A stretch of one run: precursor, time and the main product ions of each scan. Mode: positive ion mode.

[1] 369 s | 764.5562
81.0233   6 / 87.0371   29 / 99.0757   11 / 101.0906   16 / 108.0812   42 / 115.0699   29 / 117.0865   85 / 137.1032   23 / 155.1011   5 / 157.1175   28 / 166.1243   26 / 173.1120   8 / 175.1312   100 / 176.1319   11 / 195.1443   12 / 204.1524   20 / 224.1642   14 / 233.1729   86 / 234.1775   11 / 243.1574   6 / 251.1852   7 / 262.1959   32 / 291.2117   38 / 291.7210   7 / 292.2223   10 / 320.2388   11 / 320.7414   13 / 349.2620   7 / 367.2717   10 / 407.2966   6 / 425.3122   9 / 465.3491   6 / 483.3522   8 / 521.3648   5 / 761.4980   11 / 762.5637   8

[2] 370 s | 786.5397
117.0867   2 / 147.1076   1 / 157.1010   1 / 157.1173   2 / 215.1461   2 / 233.1729   3 / 244.1650   2 / 260.2382   1 / 262.1945   1 / 264.1889   1 / 273.1860   3 / 302.2165   2 / 337.1139   1 / 365.1359   6 / 366.1287   2 / 389.2526   2 / 390.2510   1 / 445.2486   1 / 545.3732   1 / 563.3808   2 / 588.5334   2 / 606.5467   1 / 621.4166   1 / 679.4698   1 / 691.5214   2 / 737.4965   2 / 750.5811   1 / 783.4543   1 / 783.5413   5 / 783.5812   4 / 783.8734   6 / 784.0631   5 / 784.2209   3 / 784.5598   4 / 786.5385   100

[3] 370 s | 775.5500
81.0247   34 / 99.0725   22 / 101.0907   37 / 115.0707   18 / 117.0864   94 / 157.0986   25 / 157.1185   44 / 159.1367   18 / 175.1312   67 / 185.1162   29 / 186.1220   89 / 215.1426   62 / 233.1714   46 / 235.1575   19 / 243.1547   28 / 244.1650   100 / 273.1891   81 / 291.2203   17 / 301.2050   15 / 302.2103   42 / 302.7110   30 / 313.1996   16 / 331.2288   46 / 389.2661   40 / 447.2938   41 / 487.3220   15 / 505.3359   47 / 562.3671   15 / 563.3760   40 / 564.3793   15 / 621.4136   21 / 622.4167   17 / 679.4594   28 / 692.5037   17 / 737.4978   25 / 772.0144   22

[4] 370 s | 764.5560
87.0394   10 / 99.0752   19 / 101.0542   10 / 101.0892   14 / 108.0805   35 / 115.0708   25 / 117.0861   66 / 118.0903   6 / 137.1032   43 / 157.1169   24 / 159.1364   9 / 166.1246   22 / 173.1154   11 / 175.1307   100 / 176.1287   7 / 195.1465   25 / 204.1511   41 / 233.1730   59 / 234.1780   7 / 262.1948   32 / 291.2128   37 / 291.7127   5 / 292.2216   6 / 309.2287   6 / 320.2388   16 / 337.1059   5 / 349.2603   10 / 367.2666   9 / 425.3163   12 / 465.3447   6 / 483.3506   9 / 541.3925   7 / 599.4296   11 / 657.4729   6 / 761.5547   8 / 762.5702   5

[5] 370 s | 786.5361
101.0910   1 / 115.0676   1 / 117.0851   3 / 175.1302   2 / 186.1233   1 / 215.1436   1 / 224.1637   1 / 233.1693   1 / 244.1597   1 / 261.2175   1 / 273.1858   3 / 283.1585   1 / 291.2221   1 / 302.2086   2 / 349.2928   1 / 350.2910   1 / 365.1346   5 / 407.3027   1 / 441.2928   1 / 447.3073   1 / 505.3306   1 / 563.3710   1 / 564.3749   1 / 588.5420   1 / 679.4695   2 / 691.4923   1 / 692.4935   1 / 769.5853   1 / 783.5371   4 / 783.8649   4 / 784.0624   7 / 784.1964   3 / 784.5650   6 / 784.7515   1 / 784.8676   1 / 786.5380   100

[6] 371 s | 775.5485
101.0902   21 / 115.0706   31 / 117.0856   89 / 156.0921   16 / 157.0988   25 / 157.1197   27 / 159.1350   15 / 175.1315   67 / 185.1111   23 / 186.1225   88 / 206.1384   17 / 215.1428   96 / 233.1721   62 / 244.1635   100 / 272.1809   16 / 273.1861   64 / 291.2166   22 / 302.2067   70 / 302.7087   29 / 331.2283   42 / 360.2506   21 / 387.2338   17 / 389.2542   43 / 445.2760   19 / 447.2954   64 / 505.3331   49 / 506.3356   16 / 563.3792   44 / 564.3791   15 / 621.4138   45 / 679.4624   40 / 680.4602   18 / 737.5013   34 / 771.5118   27 / 772.0177   18 / 772.5138   15

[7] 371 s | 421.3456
81.0614   8 / 85.0939   23 / 115.0478   11 / 121.0289   18 / 123.1083   11 / 127.1412   9 / 149.0214   100 / 149.1316   11 / 150.0259   30 / 157.1019   9 / 161.1306   21 / 171.0448   9 / 175.1432   12 / 180.9880   17 / 183.1115   9 / 189.1599   12 / 192.1884   13 / 193.1230   10 / 199.1467   19 / 201.1699   9 / 209.1976   8 / 211.1069   12 / 215.1706   12 / 217.1574   86 / 219.0172   9 / 251.0453   9 / 270.1551   8 / 293.1704   16 / 325.2511   9 / 327.2817   10 / 365.1534   9 / 367.1846   8 / 392.3533   23 / 393.3464   10 / 407.3741   8 / 414.3872   8

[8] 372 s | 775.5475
81.0240   17 / 99.0746   21 / 101.0907   16 / 115.0695   25 / 117.0860   58 / 157.0995   28 / 157.1190   26 / 175.1295   60 / 185.1130   26 / 186.1206   95 / 206.1394   18 / 214.1348   17 / 215.1436   80 / 233.1751   40 / 244.1663   100 / 272.1786   19 / 273.1849   78 / 291.2161   17 / 302.2050   42 / 302.7101   17 / 331.2271   25 / 360.2463   23 / 387.2340   16 / 389.2576   30 / 447.2951   40 / 505.3404   29 / 561.3583   18 / 563.3795   32 / 619.4010   17 / 621.4220   27 / 677.4437   18 / 679.4592   23 / 680.4653   18 / 737.4958   21 / 771.5095   22 / 772.0189   29

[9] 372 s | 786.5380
99.0752   1 / 108.0867   1 / 117.0868   2 / 175.1319   1 / 186.1244   1 / 206.1388   1 / 215.1481   1 / 233.1727   1 / 244.1668   2 / 245.1765   1 / 273.1864   1 / 291.2118   1 / 302.2051   1 / 331.2088   1 / 360.2542   1 / 365.1404   3 / 389.2548   1 / 447.2907   1 / 505.3355   2 / 563.3723   2 / 604.5193   1 / 605.5281   1 / 621.4182   1 / 679.4549   1 / 692.4984   1 / 737.5071   1 / 775.5411   1 / 776.5499   1 / 783.5458   2 / 783.8714   3 / 784.0566   4 / 784.2053   2 / 784.5613   4 / 784.8818   1 / 785.0084   1 / 786.5381   100

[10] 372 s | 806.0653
81.0229   19 / 87.0366   19 / 101.0909   20 / 117.0860   91 / 118.0899   19 / 157.0973   20 / 157.1224   57 / 159.1371   26 / 175.1299   88 / 185.1152   50 / 186.1209   64 / 215.1451   52 / 233.1729   57 / 243.1567   41 / 244.1678   88 / 273.1854   100 / 302.2058   29 / 302.7091   30 / 313.1969   27 / 331.2256   41 / 389.2534   54 / 407.2969   23 / 418.2878   19 / 447.2983   52 / 505.3343   63 / 506.3347   19 / 563.3743   44 / 619.3965   28 / 621.4169   56 / 679.4616   27 / 737.5036   22 / 775.5484   24 / 776.0555   43 / 795.5459   31 / 803.5715   23 / 804.5323   19

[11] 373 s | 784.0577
99.0760   32 / 115.0708   33 / 117.0869   48 / 157.0979   16 / 157.1187   29 / 175.1339   36 / 185.1120   17 / 186.1225   63 / 195.1473   13 / 204.1519   16 / 215.1465   38 / 233.1734   20 / 235.1612   13 / 244.1617   24 / 273.1805   16 / 313.1998   13 / 331.2204   16 / 349.2569   19 / 365.1312   27 / 366.1423   16 / 371.2453   14 / 389.2523   14 / 447.2957   19 / 465.3430   13 / 563.3784   34 / 621.4225   13 / 694.4643   13 / 735.4092   14 / 737.5074   25 / 776.0512   16 / 780.5648   31 / 781.4918   14 / 781.5520   21 / 784.0605   100

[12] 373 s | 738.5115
101.0535   100 / 115.0703   16 / 117.0858   24 / 141.1557   8 / 159.0974   46 / 175.1271   22 / 207.1236   12 / 208.1276   9 / 209.1769   9 / 217.1442   31 / 228.1355   9 / 233.1741   17 / 234.8290   9 / 236.1481   33 / 265.1715   22 / 267.1718   9 / 276.1936   13 / 294.1944   14 / 301.7212   12 / 308.2711   9 / 310.0234   9 / 323.2189   24 / 325.2234   26 / 333.2159   14 / 357.2140   8 / 407.2786   8 / 409.7852   14 / 431.2619   14 / 487.3292   12 / 621.4341   11 / 661.4384   10 / 735.4874   14 / 735.5427   45 / 735.6226   9 / 735.9968   9 / 736.5813   12

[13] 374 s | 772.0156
81.0248   13 / 99.0753   22 / 101.0911   10 / 115.0705   17 / 117.0866   51 / 157.1021   16 / 157.1184   19 / 175.1315   30 / 177.1178   9 / 185.1131   36 / 186.1214   50 / 206.1369   13 / 215.1450   23 / 233.1742   28 / 244.1636   31 / 273.1872   30 / 291.2170   9 / 302.2073   22 / 302.7104   13 / 313.2004   11 / 331.2207   23 / 389.2549   26 / 445.2774   11 / 447.2953   31 / 503.3152   22 / 505.3358   24 / 563.3738   50 / 564.3828   12 / 619.4077   12 / 621.4181   31 / 677.4442   9 / 679.4603   36 / 737.5025   22 / 738.5018   9 / 770.5120   12 / 772.0200   100

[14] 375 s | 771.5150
81.0259   8 / 101.0907   7 / 117.0856   20 / 157.1001   8 / 175.1284   23 / 185.1165   5 / 186.1214   21 / 206.1363   6 / 215.1433   25 / 233.1733   8 / 244.1656   13 / 273.1816   13 / 291.2167   5 / 291.7220   4 / 302.2031   12 / 313.1971   7 / 331.2216   10 / 360.2518   4 / 389.2504   13 / 445.2819   8 / 447.2905   18 / 448.3044   5 / 503.3176   6 / 505.3335   17 / 563.3728   12 / 619.4076   8 / 621.4171   8 / 622.4162   7 / 677.4392   9 / 679.4635   14 / 680.4606   8 / 691.4934   6 / 737.5047   9 / 769.0363   5 / 769.5765   5 / 771.5162   100

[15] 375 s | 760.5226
81.0274   12 / 87.0375   27 / 99.0746   22 / 101.0913   15 / 108.0810   38 / 115.0704   33 / 117.0862   66 / 118.0904   9 / 137.1035   19 / 157.1194   28 / 159.1250   8 / 166.1243   57 / 173.1150   15 / 175.1292   100 / 195.1482   15 / 200.1189   25 / 204.1527   17 / 233.1729   57 / 258.1650   9 / 262.1945   36 / 282.2150   8 / 287.1809   10 / 291.2161   25 / 309.2207   13 / 316.2025   9 / 319.2180   9 / 320.2409   9 / 349.2518   11 / 367.2614   12 / 374.2466   8 / 407.2952   10 / 475.2800   12 / 533.3316   9 / 599.4361   9 / 756.5007   10 / 757.5701   9

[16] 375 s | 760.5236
81.0645   9 / 87.0365   44 / 99.0747   36 / 101.0569   16 / 101.0907   24 / 108.0817   51 / 115.0699   41 / 117.0862   100 / 137.1021   33 / 157.1183   20 / 159.1376   11 / 166.1249   60 / 175.1299   84 / 176.1323   12 / 195.1449   23 / 200.1192   26 / 203.1192   10 / 204.1507   20 / 215.1642   9 / 233.1745   47 / 258.1566   13 / 262.1953   20 / 287.1807   14 / 291.2171   41 / 291.7209   16 / 316.2104   16 / 320.2349   11 / 337.1002   13 / 349.2528   16 / 367.2723   25 / 368.2718   12 / 405.2884   11 / 425.3080   11 / 465.3434   11 / 545.3790   12 / 757.4884   10

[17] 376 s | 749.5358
87.0385   50 / 99.0755   50 / 108.0796   32 / 115.0673   25 / 117.0891   40 / 145.0962   17 / 157.1228   33 / 166.1247   71 / 175.1273   78 / 176.1308   17 / 186.1237   16 / 189.1279   22 / 195.1490   28 / 217.1136   18 / 233.1726   100 / 233.9063   17 / 244.1611   16 / 270.1804   22 / 272.1768   19 / 291.2000   19 / 317.8990   20 / 321.2663   19 / 331.3359   19 / 337.1059   21 / 349.2610   24 / 371.3546   17 / 391.1971   21 / 425.3118   21 / 432.3042   17 / 447.2927   36 / 451.0444   18 / 534.2497   17 / 664.0377   28 / 669.5954   29 / 745.5574   24 / 747.5619   42

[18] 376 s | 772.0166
81.0255   11 / 99.0755   12 / 101.0919   13 / 108.0813   11 / 115.0679   7 / 117.0868   22 / 157.1002   16 / 175.1288   20 / 186.1208   20 / 206.1405   6 / 215.1420   31 / 233.1572   8 / 235.1590   7 / 244.1634   14 / 270.7071   7 / 273.1868   26 / 291.2186   7 / 302.2051   15 / 329.7579   6 / 337.1003   6 / 360.2522   9 / 371.2409   10 / 447.2921   24 / 505.3388   15 / 563.3735   9 / 621.4196   12 / 622.4228   7 / 679.4628   22 / 680.4714   13 / 691.4938   12 / 737.4978   17 / 738.5020   9 / 769.5411   7 / 770.0270   9 / 770.5071   11 / 772.0159   100

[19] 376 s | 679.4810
81.0249   11 / 99.0760   10 / 101.0926   5 / 115.0706   6 / 117.0872   16 / 157.1165   16 / 175.1289   13 / 177.1164   8 / 186.1222   12 / 215.1607   8 / 235.1660   6 / 244.1648   6 / 247.8296   14 / 248.1658   6 / 267.1734   8 / 302.7064   7 / 306.2072   8 / 337.1050   55 / 338.1058   6 / 342.2270   5 / 351.2262   7 / 365.1370   100 / 366.1439   23 / 380.2403   8 / 389.2551   9 / 409.2593   10 / 447.2984   9 / 467.3093   7 / 467.8077   9 / 525.8515   8 / 561.9469   5 / 583.3760   5 / 663.4523   5 / 675.4343   5 / 677.4297   5 / 677.4858   5

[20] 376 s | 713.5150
81.0650   2 / 85.1042   3 / 88.0437   2 / 95.0788   2 / 99.0735   2 / 117.0884   3 / 137.1026   2 / 175.1440   2 / 214.1181   2 / 225.1539   2 / 239.1655   2 / 255.2660   2 / 258.2029   2 / 277.9821   2 / 282.1426   2 / 293.6977   2 / 311.3076   2 / 334.8019   2 / 369.1568   2 / 379.9456   2 / 403.2344   2 / 404.3667   2 / 509.4544   2 / 511.4273   2 / 567.4639   2 / 591.3958   2 / 601.4991   2 / 650.4218   2 / 690.7880   2 / 697.1912   2 / 709.4677   2 / 710.4521   2 / 710.5210   2 / 710.9798   2 / 711.4173   2 / 713.5143   100

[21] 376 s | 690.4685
117.0849   7 / 137.0929   4 / 157.1267   7 / 159.0735   4 / 173.1065   5 / 175.1272   17 / 177.1095   5 / 186.1223   7 / 187.0971   9 / 197.2236   7 / 233.1716   6 / 233.1943   5 / 255.2756   5 / 269.2349   4 / 291.2085   5 / 314.3077   4 / 349.2598   6 / 360.9429   5 / 393.3553   8 / 447.2950   7 / 563.3865   5 / 621.4153   8 / 667.2549   4 / 679.4643   8 / 686.4413   7 / 686.7993   45 / 686.9796   8 / 687.1344   100 / 687.4685   64 / 687.5475   7 / 687.6862   5 / 687.8030   32 / 688.1517   12 / 688.4793   15 / 688.8139   5 / 690.4738   84

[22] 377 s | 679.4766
99.0771   17 / 108.0810   6 / 117.0896   8 / 157.1180   13 / 175.1275   10 / 206.1376   13 / 215.1467   10 / 233.1742   10 / 234.1789   6 / 247.8306   9 / 248.1630   8 / 264.1794   8 / 267.1776   21 / 291.2198   5 / 293.2003   6 / 302.2090   7 / 305.8716   14 / 313.1762   6 / 337.1020   37 / 338.1081   13 / 365.1354   100 / 366.1396   22 / 380.2500   5 / 389.2519   7 / 409.7641   10 / 438.2913   17 / 447.2892   8 / 467.3071   5 / 487.3360   6 / 505.3354   5 / 525.3593   7 / 604.4244   6 / 663.4635   8 / 664.4911   5 / 677.4644   7 / 677.5678   6

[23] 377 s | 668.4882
87.0382   12 / 99.0733   38 / 101.0918   10 / 108.0818   37 / 115.0706   36 / 117.0858   100 / 137.1021   38 / 157.1176   20 / 158.1191   7 / 166.1251   36 / 175.1290   59 / 176.1357   6 / 186.1183   7 / 195.1449   5 / 204.1624   9 / 215.1478   13 / 233.1753   17 / 261.1665   6 / 271.1942   6 / 271.2461   7 / 291.2154   12 / 292.2243   6 / 325.2014   5 / 349.2688   10 / 351.1496   5 / 365.1348   20 / 367.2676   8 / 425.2913   6 / 447.2938   6 / 497.2683   6 / 505.3339   6 / 514.8533   6 / 610.4095   9 / 621.4204   6 / 643.5818   6 / 665.4644   6

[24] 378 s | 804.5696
87.0378   25 / 99.0739   44 / 101.0915   32 / 108.0825   25 / 115.0698   35 / 117.0863   100 / 157.1019   19 / 166.1253   20 / 175.1330   99 / 185.1133   25 / 186.1215   52 / 215.1438   81 / 224.1721   23 / 233.1731   49 / 235.1632   19 / 243.1586   16 / 244.1654   47 / 273.1839   63 / 302.2085   35 / 302.7052   22 / 331.2177   32 / 360.2473   16 / 387.2401   30 / 389.2523   39 / 445.2740   21 / 447.2910   22 / 448.2991   20 / 505.3335   36 / 561.3714   19 / 563.3887   38 / 621.4136   42 / 679.4653   29 / 737.4984   19 / 738.4995   23 / 795.5424   18 / 802.8914   17

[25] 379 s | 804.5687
81.0236   25 / 87.0375   26 / 99.0745   66 / 108.0805   23 / 115.0707   44 / 117.0851   71 / 157.1006   30 / 157.1190   60 / 175.1311   83 / 176.1344   30 / 185.1158   29 / 186.1229   78 / 215.1441   100 / 233.1731   62 / 243.1599   38 / 244.1652   73 / 272.1829   27 / 273.1841   69 / 291.2184   29 / 302.2108   45 / 302.7067   25 / 331.2274   51 / 360.2509   29 / 389.2456   34 / 445.2817   24 / 447.2948   75 / 503.3215   26 / 505.3361   43 / 563.3724   40 / 621.4196   43 / 679.4601   29 / 735.4835   24 / 737.5051   53 / 795.5389   39 / 800.5353   44 / 801.0402   55

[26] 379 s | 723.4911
439.1977   4 / 495.2684   16 / 496.2709   8 / 551.3280   23 / 552.3342   11 / 607.3913   40 / 608.3953   16 / 663.4548   100 / 664.4574   43 / 665.4601   12 / 685.4320   14

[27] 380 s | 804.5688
81.0254   26 / 99.0748   29 / 101.0936   24 / 115.0711   43 / 117.0860   82 / 157.0998   35 / 157.1210   37 / 175.1307   79 / 185.1111   23 / 186.1209   65 / 214.1356   26 / 215.1426   79 / 233.1735   63 / 244.1630   71 / 264.1825   21 / 273.1851   100 / 291.2140   28 / 302.2076   58 / 302.7071   32 / 331.2269   22 / 360.2475   26 / 389.2505   39 / 447.2949   59 / 503.3213   32 / 505.3355   34 / 561.3555   22 / 563.3711   46 / 621.4151   72 / 622.4122   21 / 679.4609   31 / 737.5081   28 / 795.5441   52 / 796.5428   22 / 800.5322   43 / 801.0447   28 / 801.5443   26

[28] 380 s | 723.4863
383.1382   8 / 439.2024   14 / 495.2634   21 / 496.2709   6 / 551.3273   34 / 552.3320   14 / 607.3903   48 / 608.3972   22 / 609.3937   5 / 663.4542   100 / 664.4576   49 / 665.4536   9 / 685.4382   21 / 686.4368   7

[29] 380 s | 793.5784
87.0377   12 / 99.0754   23 / 101.0909   16 / 108.0808   43 / 115.0698   29 / 117.0866   68 / 118.0890   9 / 137.1026   38 / 145.1184   6 / 157.1185   18 / 158.1232   6 / 159.1342   11 / 166.1246   31 / 173.1131   7 / 175.1306   100 / 176.1351   8 / 195.1468   14 / 204.1523   38 / 215.1628   7 / 224.1659   7 / 233.1738   81 / 234.1783   10 / 251.1833   6 / 262.1940   41 / 271.1963   7 / 291.2160   38 / 291.7131   11 / 292.2246   6 / 309.2275   7 / 320.2368   16 / 320.7401   7 / 349.2574   14 / 367.2650   13 / 407.2992   14 / 425.3138   7 / 483.3562   9

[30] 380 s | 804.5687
81.0263   22 / 99.0743   36 / 101.0904   30 / 115.0716   25 / 117.0850   61 / 157.0998   28 / 157.1174   30 / 175.1298   71 / 186.1226   62 / 215.1436   58 / 233.1742   54 / 235.1609   18 / 244.1646   100 / 273.1865   79 / 291.2146   17 / 302.2105   49 / 331.2284   38 / 389.2504   42 / 447.2948   58 / 503.3198   24 / 505.3375   57 / 506.3376   17 / 561.3648   17 / 563.3760   30 / 621.4198   44 / 677.4470   19 / 679.4649   31 / 735.4820   17 / 737.4985   33 / 738.5063   16 / 795.5405   32 / 800.5385   43 / 801.0367   49 / 801.5417   38 / 802.0480   19 / 802.8787   16

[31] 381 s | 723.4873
383.1412   8 / 439.2037   10 / 495.2680   22 / 496.2679   8 / 551.3290   35 / 552.3284   12 / 607.3913   41 / 608.3962   17 / 663.4532   100 / 664.4593   48 / 665.4598   8 / 685.4360   19 / 686.4419   6

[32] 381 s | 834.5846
99.0750   27 / 101.0892   27 / 115.0736   22 / 117.0885   34 / 157.0979   33 / 157.1184   21 / 173.0775   61 / 175.1297   54 / 186.1219   100 / 215.1435   95 / 233.1729   74 / 244.1624   69 / 273.1853   76 / 302.2092   62 / 303.2103   25 / 311.2124   26 / 331.2386   30 / 360.2542   22 / 360.7489   32 / 387.2354   27 / 389.2597   43 / 445.2806   21 / 447.3046   33 / 505.3367   77 / 561.3524   22 / 563.3675   24 / 564.3880   44 / 621.4266   42 / 622.4332   20 / 679.4594   65 / 680.4544   29 / 737.4957   35 / 795.5383   23 / 804.5723   56 / 805.0660   36 / 805.5532   20

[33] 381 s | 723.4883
439.2045   7 / 495.2658   14 / 551.3279   21 / 552.3328   9 / 607.3931   28 / 608.3972   12 / 663.4537   100 / 664.4571   52 / 665.4637   11 / 685.4353   14 / 686.4385   6

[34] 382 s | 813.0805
99.0765   19 / 115.0716   15 / 117.0878   13 / 175.1286   26 / 186.1226   36 / 215.1412   15 / 244.1613   26 / 247.8279   15 / 255.1513   12 / 309.2317   11 / 331.2290   21 / 389.2486   11 / 447.2953   42 / 496.3288   12 / 505.3282   18 / 506.3459   14 / 563.3876   23 / 612.4274   12 / 621.4232   32 / 652.5981   15 / 679.4639   22 / 680.4566   12 / 735.4781   11 / 737.5008   21 / 804.5801   14 / 805.0756   17 / 808.5298   14 / 813.0817   100

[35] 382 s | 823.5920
99.0749   11 / 101.0913   35 / 108.0815   42 / 115.0700   22 / 117.0875   36 / 137.1037   39 / 157.1202   23 / 159.1382   14 / 166.1256   22 / 173.1157   13 / 175.1314   95 / 195.1478   20 / 200.1254   11 / 204.1541   17 / 231.1582   16 / 233.1724   100 / 234.1748   13 / 251.1835   11 / 262.1943   42 / 271.2027   26 / 273.1937   13 / 291.2152   41 / 291.7180   32 / 300.2207   15 / 320.2391   32 / 349.2604   17 / 367.2758   10 / 378.8003   11 / 425.3189   14 / 465.3404   15 / 474.3458   11 / 523.3835   11 / 544.3883   11 / 599.4415   10 / 658.4691   10 / 820.5820   13

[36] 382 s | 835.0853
81.0243   22 / 99.0752   27 / 101.0892   30 / 115.0682   22 / 117.0869   62 / 157.1228   23 / 173.0814   44 / 175.1305   100 / 186.1202   86 / 206.1379   43 / 215.1425   64 / 233.1734   60 / 235.1581   27 / 244.1639   86 / 273.1883   73 / 302.2069   92 / 302.7133   33 / 331.2234   51 / 331.7292   20 / 360.2513   37 / 389.2531   64 / 418.2897   48 / 445.2874   20 / 447.3013   42 / 505.3333   28 / 505.3618   29 / 561.3563   23 / 563.3762   81 / 564.3756   20 / 621.4264   55 / 679.4626   40 / 737.4997   49 / 795.5428   46 / 804.5576   37 / 805.0742   40 / 806.0771   23

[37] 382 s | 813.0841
81.0601   11 / 99.0760   11 / 117.0861   37 / 157.1135   10 / 175.1318   28 / 186.1248   11 / 214.1456   10 / 215.1449   14 / 224.1628   9 / 233.1745   13 / 244.1642   18 / 273.1903   12 / 275.1782   9 / 291.1906   9 / 302.2060   12 / 305.8696   9 / 372.2490   9 / 389.2661   27 / 409.7684   9 / 447.2959   18 / 505.3341   37 / 506.3564   10 / 563.3751   14 / 563.9004   9 / 564.3820   10 / 607.3933   14 / 621.4307   15 / 634.5815   12 / 652.5826   20 / 679.4615   31 / 737.5018   18 / 795.5472   25 / 796.5547   14 / 804.5792   12 / 810.6030   10 / 813.0877   100

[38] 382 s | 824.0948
101.0895   58 / 108.0803   43 / 115.0708   25 / 116.0751   17 / 117.0870   62 / 137.1035   46 / 157.1193   40 / 166.1254   36 / 175.1322   75 / 195.1472   16 / 204.1510   93 / 233.1740   100 / 261.1359   15 / 262.1953   55 / 291.2154   68 / 302.7170   18 / 310.1897   14 / 320.2380   19 / 320.7402   33 / 329.2396   15 / 329.7457   13 / 331.2072   12 / 358.2574   14 / 367.2670   29 / 425.3090   18 / 445.3224   21 / 465.3687   16 / 467.3522   16 / 483.3183   14 / 794.0782   27 / 805.3922   14 / 821.5242   23 / 821.5583   22 / 822.0536   13 / 822.2335   64 / 822.5676   82

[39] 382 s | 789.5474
87.0369   38 / 99.0731   33 / 101.0532   13 / 101.0915   34 / 108.0810   41 / 115.0703   36 / 117.0874   66 / 124.0823   23 / 137.1030   59 / 157.1188   39 / 159.1345   17 / 166.1266   48 / 175.1298   100 / 195.1472   18 / 200.1212   24 / 204.1517   32 / 224.1683   12 / 233.1735   87 / 234.1742   10 / 258.1663   20 / 262.1978   35 / 291.2173   49 / 309.2231   21 / 320.2455   13 / 349.2611   24 / 367.2705   17 / 407.3020   19 / 425.3120   10 / 483.3540   9 / 541.3994   10 / 591.3809   11 / 599.4346   11 / 663.4442   11 / 785.5353   12 / 786.5201   9 / 786.6093   10

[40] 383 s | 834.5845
99.0753   29 / 115.0691   27 / 117.0847   64 / 157.1035   34 / 173.0773   35 / 175.1304   67 / 186.1201   35 / 206.1345   24 / 215.1472   52 / 233.1751   63 / 243.1553   23 / 244.1674   70 / 272.1848   20 / 273.1862   100 / 291.2156   23 / 302.2055   70 / 331.2262   45 / 331.7314   33 / 360.2500   52 / 389.2602   40 / 389.7725   21 / 447.2901   58 / 448.3028   18 / 505.3356   56 / 563.3743   24 / 621.4213   78 / 622.4161   20 / 679.4616   46 / 680.4600   30 / 737.4965   59 / 738.5073   20 / 795.5588   22 / 796.5309   20 / 804.5679   53 / 805.0634   33 / 805.5709   38

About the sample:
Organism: Homo sapiens
MS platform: maXis
Material: skin
Clinical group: healthy
Title: DrugMetabolism
